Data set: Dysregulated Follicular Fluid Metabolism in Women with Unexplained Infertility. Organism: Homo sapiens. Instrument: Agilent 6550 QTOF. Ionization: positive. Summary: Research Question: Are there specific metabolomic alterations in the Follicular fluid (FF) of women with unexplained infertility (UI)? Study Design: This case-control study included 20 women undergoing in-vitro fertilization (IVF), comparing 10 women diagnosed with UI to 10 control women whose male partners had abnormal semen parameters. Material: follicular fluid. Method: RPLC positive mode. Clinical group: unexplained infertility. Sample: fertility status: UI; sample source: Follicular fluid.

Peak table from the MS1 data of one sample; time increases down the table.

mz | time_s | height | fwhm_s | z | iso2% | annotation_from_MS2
341.3022 | 586 | 1.1e4 | 36 | 1 | - |
381.2944 | 586 | 9.7e3 | 22 | - | - |
355.3658 | 586 | 9.6e3 | 26 | - | - |
510.3901 | 589 | 5.4e4 | 20 | 1 | - | C26H57NO6P+
730.2649 | 589 | 8.5e3 | 33 | 1 | 89 |
662.2642 | 589 | 8.0e3 | 36 | 1 | 76 |
298.3084 | 593 | 3.8e4 | 23 | 1 | - |
326.3392 | 593 | 2.6e4 | 23 | 1 | - |
538.3841 | 593 | 1.7e4 | 28 | 1 | - |
460.4326 | 593 | 1.5e4 | 17 | 1 | - |
536.4183 | 593 | 1.4e4 | 31 | 1 | - |
440.4063 | 593 | 9.8e3 | 28 | - | - |
284.2938 | 597 | 5.6e5 | 23 | 1 | 2 |
359.2924 | 597 | 6.2e4 | 23 | 1 | - |
336.3235 | 597 | 2.6e4 | 30 | 1 | - |
512.4266 | 597 | 1.8e4 | 35 | 1 | - |
486.4474 | 597 | 1.7e4 | 23 | 1 | - |
376.3186 | 597 | 1.6e4 | 23 | - | - |
335.2920 | 597 | 1.3e4 | 30 | 1 | - |
381.2751 | 597 | 1.2e4 | 20 | 1 | - |
332.3287 | 597 | 1.2e4 | 35 | 1 | - |
381.3789 | 597 | 8.7e3 | 33 | 1 | - |
436.3397 | 600 | 2.3e5 | 23 | 1 | 4 |
391.2822 | 600 | 1.9e5 | 23 | 1 | 4 |
149.0226 | 600 | 7.9e4 | 44 | 1 | - | C8H5O3+
413.2635 | 600 | 4.1e4 | 20 | 1 | - |
584.4841 | 600 | 4.0e4 | 27 | 1 | - |
514.4432 | 600 | 2.7e4 | 23 | 1 | - |
279.1570 | 600 | 2.6e4 | 40 | 1 | - |
540.4238 | 600 | 2.0e4 | 20 | 1 | - |
469.3862 | 600 | 1.5e4 | 20 | 1 | - |
113.1317 | 600 | 1.4e4 | 23 | - | - |
167.0324 | 600 | 8.3e3 | 19 | - | - |
446.3742 | 600 | 7.9e3 | 19 | - | - |
682.3602 | 603 | 2.0e6 | 19 | 1 | 8 |
637.3026 | 603 | 4.8e5 | 16 | 1 | 6 |
974.6343 | 603 | 7.6e4 | 16 | 1 | 16 |
668.3434 | 603 | 6.4e4 | 19 | 1 | 9 |
360.3208 | 603 | 5.8e4 | 26 | - | - |
654.3276 | 603 | 4.0e4 | 19 | 1 | - |
312.3236 | 603 | 3.9e4 | 37 | 1 | - |
696.3715 | 603 | 3.8e4 | 19 | 1 | - | C38H47FN9O3+
659.2825 | 603 | 2.5e4 | 19 | 1 | - |
361.3138 | 603 | 2.5e4 | 23 | 1 | - |
581.2385 | 603 | 2.1e4 | 19 | 1 | 23 |
763.3925 | 603 | 2.1e4 | 19 | 1 | 38 |
538.4408 | 603 | 2.0e4 | 27 | - | - |
488.4616 | 603 | 1.8e4 | 23 | 1 | - |
121.0280 | 603 | 1.7e4 | 40 | - | - |
474.4476 | 603 | 1.5e4 | 19 | 1 | - |
562.4334 | 603 | 8.5e3 | 37 | - | - |
539.4372 | 603 | 8.4e3 | 37 | - | - |
338.3402 | 606 | 3.0e6 | 26 | 1 | 3 |
383.3976 | 606 | 3.6e5 | 29 | 1 | 3 |
675.6728 | 606 | 2.2e5 | 19 | 1 | 10 |
321.3131 | 606 | 8.0e4 | 26 | 1 | - |
586.4999 | 606 | 7.3e4 | 22 | 1 | 8 |
303.3026 | 606 | 1.7e4 | 26 | - | - |
563.4261 | 606 | 1.7e4 | 22 | - | - |
405.3695 | 606 | 1.6e4 | 44 | 1 | - |
552.3992 | 606 | 1.6e4 | 33 | 1 | - |
407.3822 | 606 | 1.4e4 | 22 | - | - |
530.4289 | 606 | 1.2e4 | 19 | - | - |
666.3630 | 606 | 1.1e4 | 19 | - | - |
575.4824 | 606 | 1.0e4 | 13 | - | - |
621.3052 | 606 | 8.8e3 | 16 | 1 | - |
451.3728 | 606 | 8.4e3 | 40 | - | - |
564.4561 | 609 | 3.7e4 | 26 | 1 | - |
519.4006 | 609 | 1.5e4 | 29 | - | - |
812.6256 | 609 | 1.1e4 | 23 | 1 | - |
367.3335 | 609 | 1.1e4 | 20 | - | - |
444.4367 | 609 | 9.9e3 | 22 | 1 | - |
582.4679 | 609 | 9.4e3 | 37 | 1 | - |
566.4733 | 613 | 4.5e4 | 23 | 1 | - |
482.4170 | 613 | 3.7e4 | 23 | 1 | - |
540.4570 | 613 | 3.3e4 | 29 | 1 | - |
475.2938 | 613 | 2.5e4 | 23 | 1 | - |
521.4174 | 613 | 2.3e4 | 29 | - | - |
468.4373 | 613 | 2.0e4 | 23 | 1 | - |
458.4528 | 613 | 2.0e4 | 17 | 1 | - |
496.4311 | 613 | 1.8e4 | 17 | - | - |
494.4161 | 613 | 1.5e4 | 29 | - | - |
433.3639 | 613 | 1.1e4 | 33 | 1 | - |
387.3233 | 613 | 1.1e4 | 26 | 1 | - |
421.3668 | 613 | 1.1e4 | 37 | 1 | - |
354.3700 | 613 | 8.9e3 | 33 | - | - |
542.4733 | 616 | 3.5e4 | 20 | 1 | - |
523.4332 | 616 | 1.8e4 | 24 | - | - |
456.4372 | 616 | 1.4e4 | 30 | 1 | - |
478.4209 | 616 | 1.4e4 | 24 | - | - |
503.4058 | 616 | 1.4e4 | 29 | 1 | - |
297.2399 | 616 | 1.3e4 | 30 | - | - |
470.4512 | 616 | 1.3e4 | 24 | 1 | - |
449.3593 | 616 | 1.3e4 | 36 | - | - |
520.4304 | 616 | 1.3e4 | 27 | - | - |
326.3754 | 616 | 1.2e4 | 27 | - | - |
341.3559 | 616 | 1.1e4 | 36 | - | - |
217.1792 | 616 | 1.0e4 | 20 | - | - |
450.3576 | 616 | 9.7e3 | 36 | - | - |
466.4204 | 616 | 8.6e3 | 23 | - | - |
464.3710 | 619 | 1.6e5 | 24 | 1 | - |
419.3132 | 619 | 1.1e5 | 20 | 1 | - | C26H43O4+
568.4893 | 619 | 1.0e5 | 20 | 1 | - |
638.5311 | 619 | 6.6e4 | 24 | 1 | - |
279.2302 | 619 | 4.6e4 | 33 | 1 | - |
585.2660 | 619 | 4.4e4 | 24 | 1 | - |
299.1371 | 619 | 3.5e4 | 24 | 1 | - |
614.5308 | 619 | 3.4e4 | 27 | 1 | - |
484.4323 | 619 | 3.0e4 | 20 | 1 | - |
592.4872 | 619 | 2.7e4 | 17 | - | - |
505.4213 | 619 | 2.4e4 | 20 | 1 | - |
584.2584 | 619 | 2.3e4 | 24 | - | - |
636.5153 | 619 | 1.9e4 | 24 | 1 | - |
435.3787 | 619 | 1.8e4 | 24 | - | - |
441.2950 | 619 | 1.5e4 | 24 | 1 | - |
439.3739 | 619 | 1.3e4 | 20 | - | - |
558.4611 | 619 | 1.2e4 | 30 | - | - |
127.1470 | 619 | 1.1e4 | 20 | - | - |
656.5402 | 619 | 1.0e4 | 24 | 1 | - |
275.1618 | 619 | 1.0e4 | 24 | - | - |
547.4331 | 619 | 8.8e3 | 27 | - | - |
524.4586 | 619 | 8.6e3 | 14 | - | - |
105.0691 | 619 | 8.5e3 | 57 | - | - |
461.3574 | 619 | 8.4e3 | 24 | - | - |
545.4134 | 619 | 8.3e3 | 20 | - | - |
337.3091 | 619 | 7.9e3 | 17 | - | - |
498.4465 | 619 | 7.9e3 | 30 | 1 | - |
119.0863 | 619 | 7.8e3 | 96 | - | - |
640.5479 | 623 | 2.9e5 | 20 | 1 | - |
369.3497 | 623 | 2.0e5 | 27 | 1 | 4 | C27H45+
619.4888 | 623 | 5.5e4 | 17 | - | - |
366.3705 | 623 | 4.2e4 | 24 | 1 | - |
281.2454 | 623 | 3.2e4 | 24 | 1 | - |
617.4713 | 623 | 3.0e4 | 20 | - | - |
480.4368 | 623 | 2.9e4 | 20 | 1 | - |
594.5025 | 623 | 2.8e4 | 23 | - | - |
612.5156 | 623 | 2.6e4 | 27 | 1 | - |
383.3283 | 623 | 2.3e4 | 24 | 1 | - |
595.4957 | 623 | 1.9e4 | 23 | - | - |
579.4941 | 623 | 1.9e4 | 30 | 1 | - |
263.2352 | 623 | 1.7e4 | 24 | 1 | - |
470.4167 | 623 | 1.7e4 | 24 | 1 | - |
591.4570 | 623 | 1.6e4 | 30 | - | - |
626.5314 | 623 | 1.4e4 | 17 | 1 | - |
548.4613 | 623 | 1.3e4 | 17 | - | - |
478.3873 | 623 | 1.1e4 | 30 | - | - |
411.4277 | 623 | 9.9e3 | 23 | - | - |
317.2656 | 623 | 9.9e3 | 20 | - | - |
299.2570 | 623 | 9.8e3 | 27 | - | - |
419.3840 | 623 | 8.1e3 | 17 | - | - |
245.2250 | 623 | 7.9e3 | 30 | - | - |
253.2508 | 623 | 7.9e3 | 20 | - | - |
642.5637 | 626 | 4.5e5 | 20 | 1 | 8 |
577.4787 | 626 | 3.9e4 | 30 | 1 | - |
575.4636 | 626 | 3.3e4 | 23 | - | - |
416.3633 | 626 | 2.7e4 | 17 | - | - |
628.5467 | 626 | 2.3e4 | 20 | 1 | - |
618.5005 | 626 | 2.2e4 | 20 | - | - |
409.3798 | 626 | 2.1e4 | 23 | 1 | - |
557.4529 | 626 | 1.5e4 | 26 | - | - |
417.3688 | 626 | 1.5e4 | 27 | 1 | - |
647.5077 | 626 | 1.4e4 | 26 | 1 | 19 |
102.1270 | 626 | 1.4e4 | 95 | - | - |
488.3922 | 626 | 1.3e4 | 20 | 1 | - |
573.4470 | 626 | 1.3e4 | 23 | 1 | - |
251.1989 | 626 | 1.3e4 | 39 | - | - |
550.4761 | 626 | 1.2e4 | 20 | - | - |
470.2551 | 626 | 9.9e3 | 33 | 1 | - |
437.3952 | 626 | 8.6e3 | 17 | - | - |
620.5209 | 630 | 1.4e5 | 20 | 1 | - |
596.5207 | 630 | 8.4e4 | 20 | 1 | - |
516.4230 | 630 | 6.5e4 | 23 | 1 | 8 |
492.4021 | 630 | 5.6e4 | 16 | 1 | - |
492.4374 | 630 | 5.5e4 | 16 | 1 | 10 |
385.3439 | 630 | 5.4e4 | 20 | 1 | - |
447.3442 | 630 | 3.2e4 | 16 | 1 | - |
559.4681 | 630 | 2.6e4 | 33 | 1 | - |
616.5460 | 630 | 2.3e4 | 30 | 1 | - |
570.5030 | 630 | 2.2e4 | 30 | 1 | - |
590.4524 | 630 | 1.8e4 | 26 | - | - |
533.4523 | 630 | 1.6e4 | 20 | 1 | - |
482.4529 | 630 | 1.6e4 | 20 | 1 | - |
427.3867 | 630 | 1.6e4 | 26 | - | - |
327.2502 | 630 | 1.6e4 | 26 | 1 | - |
472.4346 | 630 | 1.5e4 | 23 | 1 | - |
716.5259 | 630 | 1.4e4 | 31 | - | - |
324.2146 | 630 | 1.3e4 | 102 | - | - |
551.4674 | 630 | 1.1e4 | 20 | - | - |
599.4584 | 630 | 7.9e3 | 16 | 1 | - |
622.5368 | 633 | 1.6e5 | 20 | 1 | - |
673.5242 | 633 | 4.1e4 | 23 | 1 | - | SM 32:2;O2, C37H73N2O6P [M+H]+
862.6194 | 633 | 2.1e4 | 16 | 1 | - |
504.4734 | 633 | 1.4e4 | 20 | 1 | - |
884.6010 | 633 | 1.2e4 | 20 | 1 | - |
368.3851 | 633 | 1.1e4 | 23 | - | - |
608.5181 | 633 | 8.9e3 | 23 | - | - |
430.3780 | 636 | 4.2e5 | 19 | - | - |
429.3706 | 636 | 2.9e5 | 22 | - | - |
431.3839 | 636 | 2.1e5 | 16 | 1 | - |
624.5514 | 636 | 8.7e4 | 19 | 1 | 27 |
598.5362 | 636 | 6.6e4 | 19 | 1 | 12 |
372.2409 | 636 | 4.5e4 | 45 | 1 | - |
561.4835 | 636 | 2.2e4 | 26 | 1 | 13 |
700.5641 | 636 | 2.2e4 | 22 | - | - |
512.4638 | 636 | 1.4e4 | 22 | 1 | - |
566.4523 | 636 | 1.4e4 | 18 | - | - |
165.0897 | 636 | 1.4e4 | 23 | - | - |
518.4889 | 636 | 1.2e4 | 19 | 1 | - |
682.5582 | 636 | 1.2e4 | 16 | 1 | - |
274.2721 | 636 | 1.1e4 | 108 | - | - |
584.4187 | 636 | 1.1e4 | 19 | - | - |
585.4253 | 636 | 8.6e3 | 16 | - | - |
675.5411 | 639 | 4.9e5 | 22 | 1 | 10 |
544.4544 | 639 | 1.6e5 | 15 | 1 | 6 |
520.5057 | 639 | 9.1e4 | 15 | 1 | 7 | C34H66NO2+
531.4046 | 639 | 7.6e4 | 18 | 1 | 10 |
604.5255 | 639 | 4.0e4 | 15 | 1 | - |
368.4227 | 639 | 3.6e4 | 25 | 1 | - |
697.5208 | 639 | 2.3e4 | 22 | 1 | - |
509.5001 | 639 | 1.6e4 | 18 | - | - |
355.2818 | 639 | 1.6e4 | 22 | 1 | - |
538.4792 | 639 | 1.1e4 | 22 | 1 | - |
656.5735 | 639 | 1.0e4 | 25 | 1 | - |
699.5368 | 639 | 7.8e3 | 22 | - | - |
687.5400 | 639 | 7.7e3 | 18 | 1 | - |
701.5565 | 642 | 1.6e6 | 18 | 1 | - | SM 34:2;O2, C39H77N2O6P [M+H]+
568.4240 | 642 | 1.0e5 | 15 | 1 | 10 |
592.4625 | 642 | 6.7e4 | 15 | 1 | - |
723.5376 | 642 | 6.0e4 | 21 | - | - | C39H77N2NaO6P+
606.5384 | 642 | 1.5e4 | 18 | 1 | - |
540.5328 | 642 | 1.2e4 | 21 | 1 | - |
608.4621 | 642 | 9.4e3 | 18 | 1 | - |
781.4958 | 642 | 9.2e3 | 15 | - | - |
567.4149 | 642 | 8.6e3 | 21 | - | - |
689.5558 | 645 | 1.5e5 | 18 | 1 | 9 |
582.5896 | 645 | 1.1e5 | 15 | 1 | 7 |
719.5663 | 645 | 1.4e4 | 21 | 1 | 46 |
594.4810 | 645 | 1.3e4 | 18 | - | - |
658.5920 | 645 | 1.2e4 | 15 | 1 | - |
559.5113 | 645 | 1.0e4 | 15 | 1 | - |
746.5711 | 645 | 1.0e4 | 21 | 1 | - |
785.5103 | 645 | 8.3e3 | 12 | 1 | - |
476.3612 | 645 | 8.2e3 | 15 | - | - |
678.5022 | 645 | 8.1e3 | 18 | 1 | - |
703.5722 | 648 | 5.5e6 | 18 | 1 | 11 |
537.5334 | 648 | 7.0e5 | 18 | 1 | 6 |
725.5530 | 648 | 2.3e5 | 18 | 1 | 28 |
572.4850 | 648 | 6.2e4 | 15 | 1 | - |
774.5577 | 648 | 2.5e4 | 18 | 1 | - |
715.5688 | 648 | 1.5e4 | 18 | 1 | - |
740.5196 | 648 | 1.3e4 | 18 | - | - |
798.5590 | 648 | 1.3e4 | 18 | 1 | - |
741.5278 | 648 | 1.3e4 | 15 | - | - |
540.4941 | 648 | 1.2e4 | 18 | 1 | - |
596.6039 | 648 | 9.1e3 | 18 | 1 | - |
452.4792 | 648 | 8.7e3 | 11 | - | - |
512.4991 | 648 | 7.8e3 | 15 | - | - |
729.5874 | 651 | 4.8e5 | 19 | 1 | - |
184.0723 | 651 | 1.0e5 | 21 | 1 | - | C5H15NO4P+
730.5358 | 651 | 5.5e4 | 15 | 1 | - |
282.2777 | 651 | 4.5e4 | 22 | 1 | - |
706.5341 | 651 | 3.7e4 | 13 | 1 | - |
717.5841 | 651 | 3.3e4 | 19 | - | - | SM 35:1;O2, C40H81N2O6P [M+H]+
751.5607 | 651 | 2.1e4 | 15 | - | - |
754.5340 | 651 | 2.1e4 | 11 | 1 | - |
776.5692 | 651 | 1.7e4 | 24 | 1 | - |
281.2933 | 651 | 1.7e4 | 19 | - | - |
764.5189 | 651 | 1.6e4 | 19 | 1 | - |
772.5398 | 651 | 1.0e4 | 11 | 1 | - |
565.5639 | 654 | 3.3e5 | 16 | 1 | 6 |
756.5500 | 654 | 1.1e5 | 16 | 1 | - |
732.5495 | 654 | 6.9e4 | 16 | 1 | - |
610.6203 | 654 | 4.5e4 | 16 | 1 | - |
750.5391 | 654 | 3.1e4 | 16 | - | - |
748.5251 | 654 | 2.4e4 | 16 | - | - |
480.5101 | 654 | 2.0e4 | 16 | 1 | - |
745.5682 | 654 | 1.4e4 | 15 | - | - |
755.5972 | 654 | 1.2e4 | 18 | - | - |
600.5149 | 654 | 8.5e3 | 12 | 1 | - |
708.5088 | 657 | 3.6e5 | 12 | 1 | 10 |
731.6019 | 657 | 2.4e5 | 26 | 1 | 10 |
663.4503 | 657 | 1.8e5 | 15 | 1 | 9 |
780.5491 | 657 | 1.6e5 | 19 | 1 | - |
804.5474 | 657 | 6.3e4 | 22 | 1 | - |
607.3867 | 657 | 1.7e4 | 16 | 1 | - | C38H56O4P+
781.6084 | 657 | 1.3e4 | 29 | - | - |
805.6130 | 657 | 1.0e4 | 26 | - | - |
694.4906 | 657 | 8.8e3 | 12 | 1 | - |
758.5669 | 661 | 5.0e6 | 26 | 1 | - | PC 34:2, C42H80NO8P [M+H]+
782.5664 | 661 | 3.1e6 | 22 | 1 | - |
830.5632 | 661 | 2.8e4 | 22 | 1 | - |
752.5558 | 661 | 2.8e4 | 19 | - | - |
828.5465 | 661 | 1.5e4 | 26 | 1 | - |
806.5665 | 663 | 1.1e6 | 26 | 1 | - | C46H80NO8P [M+H]+
766.5709 | 663 | 1.7e5 | 26 | 1 | - | PC O-36:5, C44H80NO7P [M+H]+
742.5706 | 663 | 7.6e4 | 35 | 1 | - | PC O-34:3, C42H80NO7P [M+H]+
508.5411 | 663 | 1.9e4 | 20 | 1 | - |
784.5808 | 666 | 1.4e6 | 29 | 1 | - |
808.5811 | 666 | 5.6e5 | 32 | 1 | - |
734.5657 | 666 | 9.8e4 | 32 | 1 | 9 |
757.6171 | 666 | 5.2e4 | 32 | - | - |
790.5697 | 666 | 1.9e4 | 23 | 1 | - |
299.2350 | 666 | 9.4e3 | 18 | 1 | - |
760.5806 | 670 | 1.3e6 | 35 | 1 | - |
768.5864 | 670 | 2.6e5 | 31 | 1 | - | PC O-36:4, C44H82NO7P [M+H]+
792.5852 | 670 | 6.4e4 | 31 | 1 | - |
744.5850 | 673 | 6.7e4 | 32 | 1 | - |
536.5724 | 673 | 1.4e4 | 26 | - | - |
794.6025 | 677 | 3.1e5 | 32 | 1 | - | PC O-38:5, C46H84NO7P [M+H]+
809.6454 | 677 | 7.6e4 | 32 | - | - |
832.5788 | 677 | 4.7e4 | 38 | 1 | - |
466.5310 | 677 | 2.6e4 | 16 | 1 | - |
818.6006 | 680 | 2.8e4 | 32 | 1 | - |
627.5302 | 680 | 2.0e4 | 29 | - | - |
786.5983 | 683 | 2.6e6 | 32 | 1 | 23 | PC 36:2, C44H84NO8P [M+H]+
810.5977 | 683 | 1.9e6 | 29 | 1 | - | PC 38:4, C46H84NO8P [M+H]+
834.5978 | 683 | 4.6e5 | 28 | 1 | - |
762.5919 | 683 | 1.5e5 | 37 | 1 | 6 |
494.5629 | 683 | 1.1e5 | 19 | 1 | 5 |
746.6010 | 683 | 5.0e4 | 32 | 1 | - |
720.5845 | 683 | 1.2e4 | 35 | 1 | 17 |
785.6489 | 686 | 3.3e5 | 32 | - | - |
836.6119 | 686 | 2.6e5 | 24 | 1 | - |
796.6172 | 686 | 2.5e5 | 24 | 1 | 17 |
820.6159 | 686 | 5.8e4 | 28 | 1 | - |
522.5582 | 686 | 1.3e4 | 18 | 1 | - |
811.6639 | 689 | 6.9e5 | 28 | 1 | - | C47H91N2O6P [M+H]+
522.5942 | 689 | 1.6e5 | 15 | 1 | 6 |
822.6326 | 689 | 8.3e4 | 25 | 1 | - | PC O-40:5, C48H88NO7P [M+H]+
772.6149 | 689 | 4.7e4 | 18 | - | - |
684.6101 | 689 | 2.6e4 | 28 | 1 | - |
504.5102 | 689 | 9.3e3 | 22 | 1 | - |
787.6626 | 693 | 5.1e5 | 21 | 1 | - |
838.6269 | 693 | 1.4e5 | 22 | 1 | 13 |
799.6648 | 693 | 1.2e5 | 25 | 1 | - | SM 41:2;O2, C46H91N2O6P [M+H]+
773.6425 | 693 | 3.7e4 | 32 | 1 | 17 |
833.6446 | 693 | 2.0e4 | 28 | - | - |
463.4447 | 693 | 1.5e4 | 25 | 1 | - |
846.6317 | 693 | 9.2e3 | 25 | 1 | - |
748.6094 | 693 | 8.4e3 | 32 | 1 | - |
813.6806 | 695 | 1.1e6 | 21 | 1 | 24 | SM 42:2;O2, C47H93N2O6P [M+H]+
801.6798 | 695 | 1.1e5 | 22 | 1 | 12 |
740.6718 | 695 | 6.5e4 | 16 | 1 | - |
824.6478 | 695 | 6.0e4 | 21 | 1 | - | PC O-40:4, C48H90NO7P [M+H]+
850.6633 | 695 | 4.8e4 | 22 | 1 | - | PC O-42:5, C50H92NO7P [M+H]+
712.6414 | 695 | 4.8e4 | 18 | 1 | 12 |
848.6474 | 695 | 3.8e4 | 21 | 1 | - |
550.5880 | 695 | 1.7e4 | 18 | 1 | - |
840.7190 | 695 | 1.7e4 | 18 | 1 | 69 |
826.6703 | 695 | 1.6e4 | 22 | - | - |
827.6949 | 695 | 1.6e4 | 32 | 1 | - |
708.6248 | 695 | 1.3e4 | 13 | 1 | - |
874.6638 | 695 | 1.3e4 | 22 | 1 | - |
532.5407 | 695 | 1.2e4 | 22 | - | - |
866.7422 | 695 | 1.1e4 | 9 | - | - |
764.6705 | 695 | 9.9e3 | 16 | - | - |
710.6342 | 695 | 9.7e3 | 21 | 1 | - |
800.7382 | 695 | 9.4e3 | 13 | - | - |
383.3269 | 695 | 9.3e3 | 73 | - | - |
802.7540 | 695 | 9.0e3 | 18 | 1 | - |
738.6571 | 695 | 9.0e3 | 18 | - | - |
726.6539 | 695 | 8.8e3 | 16 | - | - |
752.6733 | 695 | 8.0e3 | 13 | - | - |
768.7030 | 698 | 7.9e4 | 15 | 1 | 13 |
792.7028 | 698 | 3.8e4 | 15 | 1 | - |
780.7032 | 698 | 3.4e4 | 15 | 1 | - |
766.6870 | 698 | 3.2e4 | 16 | 1 | - |
876.6793 | 698 | 3.0e4 | 29 | 1 | - |
550.6234 | 698 | 2.6e4 | 19 | 1 | - |
754.6878 | 698 | 1.9e4 | 16 | 1 | - |
778.6880 | 698 | 1.2e4 | 11 | 1 | - |
804.6990 | 698 | 1.0e4 | 15 | - | - |
868.7483 | 698 | 9.4e3 | 15 | - | - |
958.7986 | 698 | 8.8e3 | 11 | 1 | - |
934.7985 | 698 | 8.1e3 | 17 | 1 | 60 |
718.6470 | 701 | 5.2e5 | 15 | 1 | 14 |
796.7337 | 701 | 1.1e5 | 15 | 1 | 13 |
820.7345 | 701 | 9.5e4 | 12 | 1 | - |
808.7342 | 701 | 8.9e4 | 12 | 1 | - |
810.7487 | 701 | 8.8e4 | 12 | - | - |
794.7186 | 701 | 8.5e4 | 15 | 1 | - |
834.7496 | 701 | 7.0e4 | 15 | 1 | - |
782.7212 | 701 | 5.4e4 | 15 | 1 | - |
742.6458 | 701 | 5.1e4 | 15 | 1 | 25 |
692.6290 | 701 | 4.5e4 | 12 | 1 | - |
806.7193 | 701 | 4.0e4 | 15 | 1 | - |
716.6289 | 701 | 3.9e4 | 12 | 1 | - |
704.6293 | 701 | 3.8e4 | 18 | 1 | 16 |
818.7161 | 701 | 2.5e4 | 15 | 1 | - |
844.7329 | 701 | 2.2e4 | 15 | 1 | - |
832.7332 | 701 | 2.2e4 | 15 | 1 | - |
286.1418 | 701 | 1.8e4 | 81 | - | - |
910.8502 | 701 | 1.7e4 | 15 | 1 | - |
848.7657 | 704 | 1.4e5 | 15 | 1 | - |
822.7499 | 704 | 1.3e5 | 15 | 1 | - |
824.7646 | 704 | 9.3e4 | 16 | 1 | 12 |
836.7648 | 704 | 9.0e4 | 15 | 1 | - |
367.3337 | 704 | 7.6e4 | 20 | 1 | - |
846.7496 | 704 | 7.1e4 | 15 | 1 | - |
690.6135 | 704 | 3.5e4 | 40 | 1 | - |
